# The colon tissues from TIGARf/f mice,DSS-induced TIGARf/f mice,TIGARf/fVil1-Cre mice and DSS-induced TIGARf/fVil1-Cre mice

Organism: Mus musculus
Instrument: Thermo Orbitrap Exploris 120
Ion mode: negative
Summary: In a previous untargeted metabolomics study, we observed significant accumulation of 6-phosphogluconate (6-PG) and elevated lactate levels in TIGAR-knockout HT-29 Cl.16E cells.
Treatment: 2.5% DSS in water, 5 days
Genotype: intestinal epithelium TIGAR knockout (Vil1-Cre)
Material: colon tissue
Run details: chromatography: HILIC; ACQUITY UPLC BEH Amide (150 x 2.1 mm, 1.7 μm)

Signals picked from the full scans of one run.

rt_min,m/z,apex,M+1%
7.94,181.9377,1.6e5,-
7.94,200.9499,1.6e5,-
7.94,85.0043,8.2e5,-
7.96,143.9915,2.7e5,-
7.99,96.9601,2.8e5,-
8.00,555.0648,3.5e5,20
8.00,467.0348,3.6e5,13
8.00,677.1126,3.4e5,28
8.00,669.0329,2.6e5,22
8.00,103.0037,1.8e5,-
8.00,609.0121,1.7e5,18
8.01,603.0036,2.8e5,17
8.01,610.1399,1.7e5,31
8.01,83.0251,2.1e5,-
8.01,244.0309,1.7e5,-
8.02,628.1506,2.5e5,21
8.03,120.9809,5.0e5,-
8.03,103.0037,2.4e5,-
8.04,88.9880,9.1e5,3
8.04,317.0991,8.7e5,11
8.04,236.9879,2.0e5,-
8.04,219.0510,3.3e5,-
8.04,798.0657,2.2e5,19
8.04,134.0176,1.7e5,-
8.05,120.0320,3.0e5,-
8.05,288.9497,2.5e5,-
8.05,454.0627,2.4e5,-
8.05,163.0248,2.0e5,-
8.05,111.0088,1.8e5,-
8.05,198.9179,1.7e5,-
8.05,330.9968,1.6e5,-
8.05,192.0180,1.3e6,6
8.05,289.9949,9.2e5,4
8.05,632.1000,8.9e5,15
8.05,443.0461,7.8e5,9
8.05,654.0822,6.7e5,18
8.05,865.1174,4.8e5,21
8.05,135.0299,3.3e5,-
8.05,501.0302,1.6e5,-
8.05,247.9842,1.6e5,-
8.06,120.9809,1.1e6,-
8.06,843.1355,3.6e5,22
8.06,176.9359,3.4e5,-
8.06,112.9857,3.3e5,-
8.06,887.0991,3.0e5,22
8.06,270.9392,2.0e5,-
8.06,88.9880,9.9e5,-
8.06,311.9769,4.3e5,-
8.06,676.0639,3.8e5,17
8.06,112.0517,3.6e5,-
8.06,71.0139,2.4e5,-
8.06,567.1263,2.0e5,-
8.06,322.0446,1.7e5,-
8.06,115.0037,1.1e6,-
8.06,189.0517,2.7e5,-
8.06,453.0752,2.0e5,-
8.07,566.1233,8.0e5,-
8.07,351.9688,2.8e5,-
8.08,112.0517,4.2e5,-
8.08,88.0404,2.1e5,-
8.08,101.0244,1.2e6,5
8.08,487.0103,1.6e5,-
8.09,116.9286,2.8e5,-
8.11,562.0481,2.3e5,17
8.12,580.0586,4.1e5,11
8.13,629.1348,4.6e5,23
8.14,588.0754,7.9e5,20
8.14,271.0572,3.9e5,11
8.14,289.0678,1.8e5,11
8.15,362.0501,1.8e5,14
8.17,354.0607,4.2e5,10
8.17,397.1031,3.8e5,15
8.21,112.9857,2.8e5,-
8.21,93.0207,1.7e5,-
8.25,96.9696,5.8e5,-
8.26,231.1350,3.6e5,10
8.26,93.0207,1.7e5,-
8.28,143.9915,2.8e5,-
8.29,96.9696,5.4e5,-
8.29,112.9857,2.8e5,-
8.30,93.0207,1.7e5,-
8.33,112.9857,2.8e5,-
8.34,93.0207,1.7e5,-
8.35,140.0119,1.4e6,-
8.36,96.9696,5.8e5,-
8.37,222.0149,2.0e5,-
8.38,85.0043,6.1e5,-
8.40,259.0225,4.2e5,7
8.41,93.0207,1.7e5,-
8.42,78.9591,1.3e6,-
8.43,604.0700,5.0e5,19
8.43,112.9857,2.8e5,-
8.44,115.0037,2.4e5,-
8.44,112.0517,3.6e5,-
8.44,93.0207,1.7e5,-
8.46,112.0517,3.4e5,-
8.48,85.0043,6.8e5,-
8.50,96.9696,5.2e5,-
8.50,93.0207,1.7e5,-
8.54,115.0037,2.2e5,-
8.54,112.0517,3.2e5,-
8.55,402.9945,8.6e5,10
8.55,85.0043,5.6e5,-
8.55,601.0091,5.6e5,19
8.55,622.9909,3.3e5,14
8.55,300.0009,2.0e5,-
8.55,116.9286,3.6e5,-
8.57,353.0038,5.2e5,9
8.59,96.9696,5.2e5,-
8.59,93.0207,1.7e5,-
8.59,112.9857,3.0e5,-
8.60,93.0207,1.8e5,-
8.61,96.9696,5.3e5,-
8.64,112.9857,3.0e5,-
8.65,115.0037,2.3e5,-
8.65,93.0207,1.7e5,-
8.66,652.1713,2.2e5,30
8.66,78.9590,1.3e6,-
8.67,242.0799,5.7e5,8
8.68,112.0517,3.1e5,-
8.68,93.0207,1.7e5,-
8.69,96.9696,5.1e5,-
8.69,78.9590,1.2e6,-
8.73,96.9696,5.0e5,-
8.75,112.0517,3.0e5,-
8.76,315.0808,1.6e5,-
8.76,115.0037,2.9e5,-
8.77,88.9880,2.5e5,-
8.77,101.0244,7.4e5,-
8.77,78.9590,1.1e6,-
8.77,85.0043,7.8e5,-
8.77,96.9696,5.0e5,-
8.77,115.0037,3.7e5,-
8.77,112.9856,3.4e5,-
8.78,655.1085,1.1e6,-
8.78,88.9880,4.1e5,-
8.78,671.0836,3.0e5,31
8.78,219.0510,2.4e5,11
8.78,422.0872,1.9e5,-
8.78,563.1235,1.7e5,-
8.78,94.9806,1.7e5,-
8.78,306.0764,9.6e5,17
8.78,191.0197,6.6e5,12
8.78,794.2105,5.5e5,-
8.78,296.0634,5.4e5,26
8.78,174.9884,4.2e5,-
8.78,128.0353,4.1e5,-
8.78,111.0088,3.2e5,-
8.78,70.3479,2.0e5,-
8.79,338.0487,1.1e6,13
8.79,649.1002,7.5e5,30
8.79,316.0598,7.4e5,22
8.79,333.0285,5.0e5,34
8.79,254.0783,4.1e5,11
8.79,143.0462,2.2e5,-
8.79,515.1019,1.8e5,22
8.79,667.0641,6.5e5,44
8.79,202.0788,5.5e5,16
8.79,89.0244,5.4e5,-
8.79,112.0517,3.1e5,-
8.79,816.1927,2.4e5,-
8.79,203.0872,1.6e5,-
8.79,87.0088,1.5e5,-
8.80,101.0245,6.2e5,-
8.80,96.9696,4.8e5,-
8.80,334.0264,2.2e5,36
8.80,83.0251,2.1e5,-
8.80,795.2136,1.7e5,50
8.80,93.0207,1.9e5,-
8.81,656.1111,3.0e5,-
8.81,426.0217,2.6e5,-
8.81,693.0649,1.6e5,-
8.81,677.0903,3.4e5,30
8.82,115.0037,3.3e5,-
8.83,96.9696,5.0e5,-
8.83,119.0170,3.5e5,-
8.84,120.0316,3.3e5,6
8.86,83.0251,2.0e5,-
8.87,115.0037,2.2e5,-
8.87,131.0826,1.7e5,-
8.88,96.9696,5.1e5,-
8.88,112.0517,2.7e5,-
8.89,116.9286,3.0e5,-
8.89,173.1044,4.0e5,-
8.90,112.9857,3.1e5,-
8.91,131.0826,1.6e5,-
8.91,315.0808,2.2e5,-
8.95,112.0517,2.7e5,-
8.95,88.9880,1.7e5,-
8.98,85.0043,6.7e5,-
9.00,93.0207,1.6e5,-
9.03,85.0043,6.0e5,-
9.03,134.0473,3.5e5,-
9.03,112.9857,3.0e5,-
9.03,112.0517,2.6e5,-
9.04,145.0983,5.4e5,-
9.04,93.0207,1.8e5,-
9.04,96.9696,4.5e5,-
9.05,78.9590,6.6e5,-
9.06,88.9880,1.6e5,-
9.06,85.0043,5.6e5,-
9.08,150.0421,1.6e5,-
9.09,120.0320,2.8e5,-
9.12,112.9857,3.0e5,-
9.13,96.9696,4.4e5,-
9.15,93.0207,1.8e5,-
9.18,112.0517,2.3e5,-
9.18,78.9591,5.4e5,-
9.19,85.0043,6.9e5,-
9.20,93.0207,1.7e5,-
9.20,96.9696,4.5e5,-
9.20,134.0473,3.3e5,-
9.20,112.9857,2.8e5,-
9.23,93.0207,1.7e5,-
9.24,89.0244,4.1e5,-
9.25,101.0244,1.7e5,-
9.26,112.0517,2.4e5,6
9.27,112.9857,2.9e5,-
9.27,96.9696,4.4e5,-
9.30,101.0244,1.6e5,-
9.30,85.0043,5.5e5,-
9.34,101.0244,1.6e5,-
9.35,96.9696,4.4e5,-
9.37,89.0244,4.1e5,-
9.37,112.9856,2.8e5,-
9.37,112.0517,2.2e5,-
9.38,78.9591,4.4e5,-
9.40,85.0043,4.9e5,-
9.41,96.9696,4.2e5,-
9.45,96.9696,4.2e5,-
9.45,93.0207,1.7e5,-
9.46,85.0043,5.0e5,-
9.46,78.9591,4.4e5,-
9.47,112.9857,2.9e5,-
9.48,134.0473,3.0e5,-
9.48,112.0517,2.0e5,-
9.48,93.0207,1.7e5,-
9.51,89.0244,3.9e5,-
9.51,96.9696,4.2e5,-
9.52,85.0043,5.2e5,-
9.60,78.9591,4.0e5,-
9.61,96.9696,4.2e5,-
9.63,112.0517,1.9e5,-
9.64,96.9696,4.1e5,-
9.65,93.0207,1.6e5,-
9.66,89.0244,3.9e5,-
9.66,112.9857,2.8e5,-
9.68,112.0517,1.8e5,-
9.69,112.0517,1.8e5,-
9.70,78.9591,4.0e5,-
9.71,89.0244,4.0e5,-
9.71,93.0207,1.7e5,-
9.72,96.9696,4.3e5,-
9.72,143.9915,4.2e5,3
9.73,85.0043,5.6e5,-
9.73,112.9857,2.7e5,-
9.75,96.9696,4.0e5,-
9.75,112.0517,1.8e5,-
9.75,93.0206,1.6e5,-
9.79,93.0207,1.6e5,-
9.81,96.9696,4.2e5,-
9.82,85.0043,4.8e5,-
9.82,78.9590,3.9e5,-
9.83,112.0517,1.8e5,-
9.84,96.9696,4.2e5,-
9.84,112.9856,2.8e5,-
9.85,78.9591,3.7e5,-
9.86,93.0206,1.6e5,-
9.86,96.9696,4.1e5,-
9.87,85.0043,5.4e5,-
9.90,96.9696,4.2e5,-
9.90,112.0517,1.8e5,-
9.92,96.9696,4.1e5,-
9.92,93.0207,1.7e5,-
9.92,94.9806,1.7e5,-
9.92,112.0517,1.7e5,-
9.93,78.9590,3.4e5,-
9.93,112.9857,2.7e5,-
9.93,83.0251,2.0e5,-
9.96,143.9915,4.3e5,-
9.96,96.9696,4.1e5,-
9.96,93.0207,1.6e5,-
9.98,112.0517,1.8e5,-
9.99,85.0043,4.5e5,-
10.00,120.0319,2.9e5,-
10.00,96.9696,4.1e5,-
10.01,89.0244,3.9e5,-
10.01,112.9856,2.7e5,-
10.02,85.0043,4.9e5,-
10.04,143.9915,4.6e5,-
10.04,78.9590,3.5e5,-
10.04,94.9806,1.7e5,-
10.05,116.9286,3.4e5,-
10.06,85.0043,5.8e5,-
10.07,120.0316,3.0e5,-
10.08,112.9856,2.8e5,-
10.08,96.9696,4.3e5,-
10.08,93.0207,1.7e5,-
10.10,112.0517,1.7e5,-
10.11,85.0043,5.4e5,-
10.12,112.0517,1.6e5,-
10.12,93.0206,1.6e5,-
10.14,96.9696,4.0e5,-
10.15,112.9856,2.7e5,-
10.16,96.9696,4.2e5,-
10.18,93.0207,1.6e5,-
10.19,143.9915,4.3e5,-
10.19,112.9856,2.7e5,-
10.19,112.0516,1.7e5,-
10.21,93.0207,1.6e5,-
10.22,78.9590,3.4e5,-
10.22,112.0517,1.6e5,-
10.23,96.9696,4.0e5,-
10.23,83.0251,1.7e5,-
10.26,112.0517,1.5e5,-
10.27,112.9856,2.7e5,-
10.27,96.9696,4.0e5,-
10.28,94.9806,1.7e5,-
10.29,112.9857,2.8e5,-
10.30,120.0316,3.0e5,-
10.30,83.0251,1.6e5,-
10.31,89.0244,3.8e5,-
10.33,93.0207,1.7e5,-
10.35,96.9696,4.0e5,-
10.37,85.0043,5.0e5,3
10.37,112.9856,2.6e5,-
10.38,93.0207,1.6e5,-
10.39,94.9806,1.8e5,-
10.39,112.0517,1.7e5,-
10.39,96.9696,4.2e5,-
10.39,83.0251,1.7e5,-
10.43,112.9856,2.7e5,-
10.46,112.9856,2.7e5,-
10.46,112.0517,1.5e5,-
10.47,78.9591,3.2e5,-
10.52,83.0251,1.7e5,-
10.53,85.0043,4.5e5,-
10.56,116.9286,3.5e5,-
10.60,96.9696,4.2e5,-
10.60,93.0207,1.6e5,-
10.62,119.0174,2.9e5,-
10.63,85.0043,3.8e5,-
10.63,93.0207,1.6e5,-
10.63,89.0244,3.8e5,-
10.64,93.0207,1.6e5,-
10.66,83.0251,1.7e5,-
10.68,119.0174,2.7e5,-
10.68,83.0251,1.7e5,-
10.70,85.0043,4.6e5,-
10.72,83.0251,1.8e5,-
10.73,89.0244,3.8e5,-
10.78,93.0207,1.7e5,-
10.80,83.0251,1.8e5,-
10.81,201.0255,7.1e5,-
10.81,96.9696,4.2e5,-
10.83,89.0244,3.7e5,-
10.83,112.9856,2.8e5,-
10.84,85.0043,3.9e5,-
10.86,78.9590,3.0e5,-
10.89,85.0043,5.7e5,-
10.90,93.0206,1.7e5,-
10.92,89.0244,3.9e5,-
10.93,112.9856,2.8e5,-
10.97,85.0043,4.3e5,-
10.97,112.9856,2.8e5,-
10.97,83.0251,1.9e5,-
11.02,85.0043,4.6e5,-
11.03,94.9806,2.0e5,-
11.12,119.0174,2.6e5,-
11.12,93.0207,1.6e5,-
11.13,89.0244,4.2e5,-
11.13,94.9806,1.9e5,-
11.13,83.0251,1.7e5,-
11.15,120.0319,2.6e5,-
11.17,85.0043,5.1e5,-
11.19,78.9590,3.0e5,-
11.20,96.9696,4.3e5,-
11.25,85.0043,4.0e5,-
11.25,83.0251,1.9e5,-
11.29,96.9696,4.2e5,-
11.31,93.0207,1.6e5,-
11.38,93.0207,1.6e5,-
11.39,112.9856,3.3e5,-
11.39,313.9310,1.8e5,-
11.42,83.0251,1.6e5,-
11.42,89.0244,3.6e5,-
11.42,112.9856,3.3e5,-
11.43,85.0043,4.5e5,-
11.44,96.9696,2.7e5,-
11.45,83.0251,1.7e5,-
11.45,93.0207,1.6e5,-
11.47,85.0043,4.2e5,-
11.48,166.9837,3.7e5,-
11.51,112.9856,3.6e5,-
11.54,305.0231,1.6e5,-
11.56,417.3217,1.6e5,31
11.64,73.0295,1.7e5,-
11.66,112.9856,3.5e5,-
11.66,119.0170,4.1e5,-
11.66,116.9725,1.6e5,-
